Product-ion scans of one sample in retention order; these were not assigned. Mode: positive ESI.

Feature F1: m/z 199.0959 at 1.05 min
110.9572	6
114.9846	10
133.0982	10
134.9520	6
157.9621	6
158.9623	9
161.0985	10
179.1039	12
197.1132	10
199.0956	100

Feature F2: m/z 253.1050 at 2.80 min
148.0884	7
151.0359	7
151.0530	8
160.9425	8
193.0813	16
194.0889	13
205.1213	13
213.0725	8
251.1263	18
253.1043	100

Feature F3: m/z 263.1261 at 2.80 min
161.0940	10
162.9729	8
179.1078	8
184.0293	11
185.1138	100
186.1173	9
205.0671	7
220.1081	11
261.1326	33
263.1247	25

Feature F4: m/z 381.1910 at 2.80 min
158.9792	13
185.1140	100
186.1186	33
249.1144	10
261.1072	11
275.0593	9
285.1515	9
337.1617	11
379.1711	21
379.2052	10

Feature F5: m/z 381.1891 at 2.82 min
133.0637	7
185.1138	100
186.1138	8
249.1082	6
280.1294	7
335.1464	9
361.1559	7
379.1659	7
379.2089	7
381.1874	28

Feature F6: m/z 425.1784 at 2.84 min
179.1079	11
189.1357	10
209.0482	10
233.0776	100
247.0692	14
347.0781	11
405.1912	16
407.1568	15
423.1677	9
425.1841	15

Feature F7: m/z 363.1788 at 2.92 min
134.9796	12
230.0738	13
250.1151	14
279.1207	13
302.1896	22
303.1601	14
305.1017	19
308.1826	14
361.1636	24
363.1751	100

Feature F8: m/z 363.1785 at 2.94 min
177.0829	18
207.0983	19
212.1089	16
250.1236	22
287.1611	17
302.1898	18
333.1597	16
345.1695	17
361.1619	16
363.1784	100

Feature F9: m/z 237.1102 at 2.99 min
105.0675	21
119.0533	15
125.0976	21
134.9772	15
136.0360	15
147.0801	17
151.0725	16
219.1388	31
235.1309	24
237.1085	100

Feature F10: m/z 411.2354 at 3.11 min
153.0901	10
174.0793	10
267.0870	17
285.0977	11
333.1964	11
365.1564	10
365.1944	30
366.1964	17
409.2186	14
411.2331	100

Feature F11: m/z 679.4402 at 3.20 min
207.0983	5
273.1085	4
307.1901	4
349.1624	4
351.2124	100
352.2162	35
353.2294	17
354.2275	4
677.2821	5
677.3716	6

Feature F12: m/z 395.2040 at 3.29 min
193.1202	16
209.1172	26
224.1369	20
315.1545	17
315.1998	16
331.1892	16
347.1474	19
375.1793	18
393.2217	45
395.2038	100

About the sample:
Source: Cyanobacteria
Instrument: maXis
Preparation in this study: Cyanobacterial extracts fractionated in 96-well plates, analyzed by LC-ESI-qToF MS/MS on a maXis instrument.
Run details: method: LC-ESI-qToF MS/MS, maXis
Study: Cyanobacteria
Accession: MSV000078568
